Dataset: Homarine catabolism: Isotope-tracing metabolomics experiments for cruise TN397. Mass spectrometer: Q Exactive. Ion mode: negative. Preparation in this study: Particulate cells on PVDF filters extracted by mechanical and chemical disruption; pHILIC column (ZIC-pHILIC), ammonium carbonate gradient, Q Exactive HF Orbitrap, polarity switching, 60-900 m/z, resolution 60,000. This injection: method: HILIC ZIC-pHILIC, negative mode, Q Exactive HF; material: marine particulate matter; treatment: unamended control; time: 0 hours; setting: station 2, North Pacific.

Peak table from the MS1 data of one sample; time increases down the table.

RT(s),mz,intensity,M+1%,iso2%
115,115.029,7.8e4,-,-
115,93.045,6.2e4,-,-
115,147.030,5.8e4,-,-
116,61.017,5.3e5,-,-
116,171.011,4.3e5,-,-
116,138.019,1.5e5,-,-
116,61.027,1.0e5,-,-
116,211.912,7.7e4,-,-
116,96.909,7.5e4,-,-
116,248.766,6.9e4,-,-
116,159.102,5.0e4,-,-
116,212.235,4.8e4,-,-
117,167.020,5.3e4,-,-
118,181.991,1.0e5,-,-
118,111.044,7.6e4,-,-
118,88.987,7.3e4,-,-
118,169.050,6.0e4,-,-
118,116.933,5.0e4,-,-
119,131.070,3.3e5,-,-
119,219.052,1.8e5,-,-
119,213.044,7.3e4,-,-
120,61.004,1.3e5,-,-
120,155.071,8.4e4,-,-
120,110.024,7.2e4,-,-
120,206.046,6.5e4,-,-
121,114.935,7.0e4,-,-
121,221.155,6.0e4,-,-
121,128.034,5.1e4,-,-
121,66.008,3.8e5,-,-
121,245.103,9.8e4,-,-
121,196.028,7.9e4,-,-
121,112.039,7.3e4,-,-
121,155.035,6.5e4,-,-
121,141.018,6.1e4,-,-
121,94.004,5.1e4,-,-
122,158.072,9.2e4,-,-
122,210.078,6.8e4,-,-
122,113.060,6.0e4,-,-
123,157.086,2.7e5,-,-
123,173.118,2.1e5,-,-
